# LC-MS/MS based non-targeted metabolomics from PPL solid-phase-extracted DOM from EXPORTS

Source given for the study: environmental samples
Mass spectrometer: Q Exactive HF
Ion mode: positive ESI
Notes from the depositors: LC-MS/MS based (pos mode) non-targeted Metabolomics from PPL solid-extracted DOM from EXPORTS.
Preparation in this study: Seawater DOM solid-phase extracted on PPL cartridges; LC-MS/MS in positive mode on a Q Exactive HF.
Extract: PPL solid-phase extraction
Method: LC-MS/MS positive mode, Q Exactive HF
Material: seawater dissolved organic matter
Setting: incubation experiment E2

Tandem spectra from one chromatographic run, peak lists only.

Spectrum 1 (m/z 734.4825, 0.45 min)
abundant (above 50% of base peak): [74.0970 183.1624 185.1591]
less abundant (10-50%): [147.1857]
low abundance (below 10%): [128.9077 138.9212 146.8403 361.9071]

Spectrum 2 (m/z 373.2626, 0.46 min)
abundant (above 50% of base peak): [74.0971]
low abundance (below 10%): [91.0579 183.1618 199.0758]

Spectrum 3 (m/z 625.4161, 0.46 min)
abundant (above 50% of base peak): [74.0971]
less abundant (10-50%): [183.1623 185.1597 216.8439 216.8715 303.3370]
low abundance (below 10%): [111.0508 147.1855 312.1645 398.7524 451.1272 500.4699]

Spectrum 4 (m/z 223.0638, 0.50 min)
abundant (above 50% of base peak): [128.0197 199.9272 217.9377]
less abundant (10-50%): [110.0091 129.0207 200.0778 200.9235 223.0635]
low abundance (below 10%): [50.9974 63.0822 68.9828 73.0473 83.0150 86.9931 91.0581 100.0250 101.0253 118.0356 146.0300 147.0310 163.0759 172.0809 181.9178 181.9612 198.9265 207.0312 213.8335 216.9372 218.9335]

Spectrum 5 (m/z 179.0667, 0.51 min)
abundant (above 50% of base peak): [133.0348 156.0507]
less abundant (10-50%): [115.0243 151.0453 174.0612 179.0650]
low abundance (below 10%): [128.0195 138.0400 174.0249]

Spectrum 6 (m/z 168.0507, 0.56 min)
abundant (above 50% of base peak): [158.0664]
less abundant (10-50%): [162.9939]
low abundance (below 10%): [100.0249 128.0195 140.0558 145.0348 168.0507]

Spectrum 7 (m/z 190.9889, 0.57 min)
abundant (above 50% of base peak): [128.0194]
less abundant (10-50%): [68.9828 82.0144 86.9933 100.0248 105.0037 110.0091 129.0206 130.0165 146.0299 185.9854 190.9887]
low abundance (below 10%): [87.9942 101.0257 106.0046 111.0100 118.0352 123.0140 147.0309 148.0278 151.0352 162.9938 173.9772 174.9756 176.9804 180.9600 187.9863 188.9867]

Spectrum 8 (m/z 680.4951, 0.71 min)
abundant (above 50% of base peak): [80.9484]
less abundant (10-50%): [82.9455 96.9223 292.7856 294.7818]
low abundance (below 10%): [98.9195 152.0322 164.9197 196.8657 198.8618 232.8274 256.8212 290.7882 303.3129 303.3485 343.0251 352.7410 386.7865 618.6000]

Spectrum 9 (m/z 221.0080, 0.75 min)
abundant (above 50% of base peak): [179.9813 197.9919]
less abundant (10-50%): [73.0474 82.0144 91.0580 100.0247 118.0353]
low abundance (below 10%): [64.0162 80.9485 121.0652 133.1017 136.0453 174.7949 202.9976 221.0083]

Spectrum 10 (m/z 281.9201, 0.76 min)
abundant (above 50% of base peak): [64.0164]
low abundance (below 10%): [65.8835 201.9299 221.9632 266.0981]

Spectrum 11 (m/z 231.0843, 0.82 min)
abundant (above 50% of base peak): [231.0833]
low abundance (below 10%): [58.0658 71.9497 72.0450 82.0656 84.0815 86.0606 94.0655 96.0815 97.0765 100.0760 108.9879 111.0445 114.0915 128.0708 140.0702 171.1127 199.1089 213.1239 214.1224]

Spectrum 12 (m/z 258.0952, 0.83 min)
abundant (above 50% of base peak): [258.0936]
less abundant (10-50%): [58.0657 70.0657]
low abundance (below 10%): [57.9226 60.0563 84.0810 90.0873 110.0608 116.0507 198.1127 211.9518 212.1064 217.1468 222.8338 240.0768 240.1606]

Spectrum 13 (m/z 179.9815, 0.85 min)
abundant (above 50% of base peak): [100.0248]
less abundant (10-50%): [82.0144 118.0352 179.9813]
low abundance (below 10%): [123.0407 134.0968 141.0513 156.9656 162.0911 174.9754]

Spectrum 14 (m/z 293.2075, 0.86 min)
abundant (above 50% of base peak): [74.0973 190.9898]
less abundant (10-50%): [74.1013 80.9485 82.9453 84.9436 97.0522 111.0445 149.0235 152.9630 164.9212 176.1076 214.0051 247.1080 275.1032 275.1378]

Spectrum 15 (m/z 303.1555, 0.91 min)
abundant (above 50% of base peak): [59.0502 71.0491 80.9486 98.0603 99.9178 103.0283 110.0720 111.0440 227.1394 271.1290 285.1463]

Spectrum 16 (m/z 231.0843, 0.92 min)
abundant (above 50% of base peak): [231.0838]
less abundant (10-50%): [100.1127]
low abundance (below 10%): [97.0289 111.0454 116.0709 126.0550 131.0857 136.0397 153.0666 167.0828 171.0765 195.0480 195.0773 195.1486 204.9735 208.9550 213.0614]

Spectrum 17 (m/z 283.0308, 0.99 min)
abundant (above 50% of base peak): [268.9782]
less abundant (10-50%): [265.0831 265.1191 266.9996]
low abundance (below 10%): [52.9383 57.9671 58.9535 111.0443 150.0551 159.0821 176.0720 194.0799 219.0771 219.8864 221.0935 237.0889 247.1077 265.1505 266.1059]

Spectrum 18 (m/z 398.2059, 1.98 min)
abundant (above 50% of base peak): [303.1321]
less abundant (10-50%): [74.0970 208.0587 267.1554 285.1220 285.1655]
low abundance (below 10%): [190.0480 219.0678 249.1454 303.1723 303.3232 306.0992 326.1506 380.1003]

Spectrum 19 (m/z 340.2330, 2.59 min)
abundant (above 50% of base peak): [74.0971]
less abundant (10-50%): [322.1302]
low abundance (below 10%): [57.0706 96.0448 98.0606 107.0860 119.0857 124.0752 126.0544 131.0853 135.0801 138.0546 154.0496 161.0969 166.1226 173.0963 180.1399 188.0915 189.0913 190.0863 196.1340 202.0876 202.1074 205.0852 216.0684 216.1039 222.1132 248.0930 248.1254 276.0904 276.1246 280.1188 294.0997 294.1341 296.2221 322.0916]

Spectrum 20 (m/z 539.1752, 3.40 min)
abundant (above 50% of base peak): [539.1750]
less abundant (10-50%): [74.0968 221.0001 419.2219]
low abundance (below 10%): [59.9069 104.9678 207.9029 311.3789]

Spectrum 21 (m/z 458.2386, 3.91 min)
abundant (above 50% of base peak): [74.0971]
less abundant (10-50%): [57.0707 216.9545]
low abundance (below 10%): [109.0655 186.9532 303.3438]

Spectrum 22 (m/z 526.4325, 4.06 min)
abundant (above 50% of base peak): [453.3436]
less abundant (10-50%): [100.1125 209.1649 210.1490 226.1915 336.2281 435.3330]
low abundance (below 10%): [83.0862 128.0707 139.0867 182.1542 227.1754 228.1598 326.2803]

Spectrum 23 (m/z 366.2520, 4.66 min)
abundant (above 50% of base peak): [232.1101]
less abundant (10-50%): [74.0971 204.1152]
low abundance (below 10%): [57.0706 122.0732]

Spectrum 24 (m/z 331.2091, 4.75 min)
abundant (above 50% of base peak): [331.2075]
less abundant (10-50%): [285.1480]
low abundance (below 10%): [74.0967 93.0701 119.0855 143.0854 145.1015 155.0855 157.1009 159.0804 169.1009 171.1165 173.0958 183.1169 187.1120 189.0911 197.0957 197.1322 199.1113 201.0908 211.1116 215.1065 225.1278 229.1215 239.1056 239.1426 243.1011 243.1383 253.1213 257.1162 257.1534 267.1377 271.1331 285.1109 313.1063 313.1446]

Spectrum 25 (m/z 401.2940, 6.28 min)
abundant (above 50% of base peak): [74.0971]
less abundant (10-50%): [183.1625]
low abundance (below 10%): [57.0705 81.0707 83.0496 105.0710 123.0797 131.0860 143.0850 145.1015 147.1860 161.0965 215.1071 221.1329 253.1255 303.3320]

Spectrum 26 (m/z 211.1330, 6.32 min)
abundant (above 50% of base peak): [123.0807 153.0910 211.1309]
less abundant (10-50%): [71.0498 102.0917 111.0449 125.0964 151.1120 165.1276 169.1014 193.1220]
low abundance (below 10%): [69.0704 81.0704 85.0654 93.0702 95.0859 99.0444 105.0701 107.0859 109.0649 109.1011 113.0600 119.0856 123.1171 133.1016 137.0593 141.0912 151.0753 155.0854 165.0913 168.0907 175.1121 183.1170 193.1588 196.0885 196.1259]

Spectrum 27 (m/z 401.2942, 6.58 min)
abundant (above 50% of base peak): [74.0971]
low abundance (below 10%): [107.0861 119.0851 131.0858 133.0651 143.0858 145.1013 157.1011 159.1175 169.1021 177.0923 183.1624 225.1270 231.2530 239.1405 267.1378 303.3166 355.1948]

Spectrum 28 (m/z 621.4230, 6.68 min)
abundant (above 50% of base peak): [74.0970 183.1625]
less abundant (10-50%): [185.1591]
low abundance (below 10%): [79.8984 147.1855 150.0037 297.0675 303.3133 303.3475]

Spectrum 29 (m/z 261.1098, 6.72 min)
abundant (above 50% of base peak): [261.1085]
less abundant (10-50%): [145.1017 157.1018 159.1169 173.0959 173.1323 201.1269 215.1066 215.1429 243.1007]
low abundance (below 10%): [81.0704 95.0855 97.0649 105.0698 107.0862 119.0851 133.1015 143.0854 159.0805 171.1176 187.1114 187.1480 201.0913 233.1537 243.1388]

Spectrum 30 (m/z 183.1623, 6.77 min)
abundant (above 50% of base peak): [74.0971]
less abundant (10-50%): [98.9848 113.9640]
low abundance (below 10%): [56.9430 57.0706 72.9377 80.9458 81.0705 90.9484 95.0858 109.0657 109.1014 123.0808 127.0155 131.9743 141.9587 155.0856 155.9747 159.9451 159.9694 165.0918 168.0934]
